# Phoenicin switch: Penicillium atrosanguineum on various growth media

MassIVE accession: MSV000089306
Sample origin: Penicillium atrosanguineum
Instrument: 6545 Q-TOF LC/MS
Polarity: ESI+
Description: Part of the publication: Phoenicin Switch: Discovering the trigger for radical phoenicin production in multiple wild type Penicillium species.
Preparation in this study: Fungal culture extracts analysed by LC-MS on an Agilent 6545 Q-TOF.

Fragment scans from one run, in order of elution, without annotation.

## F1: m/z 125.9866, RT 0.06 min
84.9595   100 | 40.9693   73 | 93.9629   34 | 60.9581   7

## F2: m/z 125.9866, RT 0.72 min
84.9592   100 | 40.9692   72 | 108.0464   14 | 71.9510   9 | 67.9337   5

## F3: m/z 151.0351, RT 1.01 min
110.0081   100 | 66.0187   57 | 68.9812   40

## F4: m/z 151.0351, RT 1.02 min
110.0087   100 | 66.0188   51 | 68.9817   37

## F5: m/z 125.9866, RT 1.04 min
40.9693   100 | 84.9595   72 | 68.9828   10 | 69.9828   8 | 81.0334   8 | 80.0500   7 | 82.0133   5 | 44.0124   5 | 57.0001   5 | 49.9460   5

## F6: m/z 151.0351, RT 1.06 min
110.0080   100 | 66.0184   62 | 68.9813   41

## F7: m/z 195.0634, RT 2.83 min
149.1074   100 | 123.0920   61 | 121.0765   26 | 177.0997   20 | 82.0635   15 | 177.0418   15 | 122.0836   13 | 127.9904   11 | 83.0842   10 | 139.0852   10 | 108.0680   8 | 127.0367   6 | 151.8644   6 | 152.9298   5

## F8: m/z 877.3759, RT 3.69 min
877.3754   100 | 593.2368   21 | 849.3703   10 | 611.2490   10 | 859.3614   8 | 565.2458   6 | 267.1320   6 | 765.3154   5 | 285.1446   4 | 239.1391   4 | 547.2302   4 | 112.0750   4 | 251.1406   3 | 525.0657   3 | 497.0190   3 | 381.2050   3 | 128.0707   3 | 575.2243   3 | 309.0994   3 | 705.3001   2 | 818.3345   2 | 577.2485   2 | 687.2885   2 | 481.1896   2 | 408.1651   2 | 789.3470   2 | 479.1977   2 | 640.1924   2

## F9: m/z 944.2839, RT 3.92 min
944.2850   100 | 943.9897   10 | 944.6512   1 | 944.1945   1 | 944.4172   1 | 942.8356   1 | 944.4706   1

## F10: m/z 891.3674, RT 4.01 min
891.3680   100 | 607.2312   50 | 323.0968   20 | 435.1471   20 | 249.0910   20 | 279.1006   17 | 211.0381   9 | 383.1227   8 | 547.2099   7 | 167.0470   6 | 453.1530   6 | 608.2349   6 | 261.0915   6 | 341.1014   5 | 589.2151   5 | 719.2756   5 | 263.1048   4 | 434.1573   4 | 195.0448   4 | 565.2200   4 | 625.2430   4 | 247.0757   4 | 293.0821   3 | 254.0782   3 | 277.0884   3 | 395.1226   3 | 495.1836   3 | 590.2332   3

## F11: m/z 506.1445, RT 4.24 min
150.0912   100 | 107.0490   64 | 328.1169   27 | 148.0750   20 | 121.0623   16 | 108.0507   12 | 272.1284   10 | 132.0553   9 | 356.1107   8 | 273.0434   7 | 388.0871   7 | 246.0831   7 | 232.0934   6 | 269.0806   6 | 283.0626   6 | 134.0569   6 | 137.0585   6 | 206.0216   6 | 155.0865   6 | 358.0960   5 | 350.0901   5 | 207.0796   5 | 341.0824   5 | 255.0649   5 | 215.0681   5 | 230.0549   5 | 403.1110   5 | 133.0639   5

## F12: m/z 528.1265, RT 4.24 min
150.0900   100 | 136.0735   31 | 126.0546   28 | 220.0633   20 | 394.0719   19 | 257.0792   18 | 178.0852   18 | 123.0438   16 | 120.0868   16 | 276.0648   15 | 478.0498   10 | 352.0513   9 | 108.0523   9 | 302.0020   8 | 72.0828   6 | 457.0789   6 | 86.0974   5

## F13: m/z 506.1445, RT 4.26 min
506.1442   100 | 150.0923   23 | 356.1130   17 | 258.0724   4 | 329.0688   4 | 488.1418   4 | 462.1548   3 | 150.0585   2 | 107.0464   1 | 431.1152   1 | 362.0378   1 | 176.0795   1 | 315.0827   1

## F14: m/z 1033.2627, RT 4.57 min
1033.2627   100 | 528.1257   89 | 529.1290   4

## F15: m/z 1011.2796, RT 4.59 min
506.1440   100 | 150.0913   85 | 356.1115   46 | 431.1153   15 | 488.1321   5 | 462.1555   5 | 413.0952   4 | 232.0988   4 | 107.0500   4

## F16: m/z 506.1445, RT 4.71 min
506.1435   100 | 356.1112   35 | 150.0915   12 | 148.0769   5 | 431.1093   4 | 424.4389   4 | 488.1410   3 | 314.1379   3 | 495.5299   2 | 462.1315   2 | 483.1161   2 | 117.0945   1

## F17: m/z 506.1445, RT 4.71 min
150.0911   100 | 107.0488   66 | 231.0624   36 | 148.0753   34 | 328.1161   27 | 219.0651   17 | 197.0963   16 | 201.9932   15 | 272.1256   15 | 191.0725   15 | 287.0596   15 | 298.1065   14 | 264.1025   13 | 233.0999   12 | 147.0461   11 | 297.0770   11 | 356.1117   10 | 254.0527   10 | 329.1121   10 | 273.0406   9 | 42.0334   9 | 257.0456   9 | 135.0628   9 | 245.0858   8 | 322.1093   8 | 231.0255   8 | 151.0377   7 | 301.0756   6

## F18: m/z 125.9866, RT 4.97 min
40.9691   100 | 84.9594   99 | 42.0334   23

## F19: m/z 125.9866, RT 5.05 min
84.9597   100 | 40.9694   91 | 84.9374   21

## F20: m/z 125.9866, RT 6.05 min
84.9598   100 | 40.9691   25 | 51.9390   11 | 69.0174   10 | 97.9508   9 | 108.0478   8

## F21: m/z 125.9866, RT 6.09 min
40.9690   100 | 42.0340   12 | 67.9334   5

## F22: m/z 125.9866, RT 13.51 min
84.9591   100 | 40.9692   35 | 57.9338   10
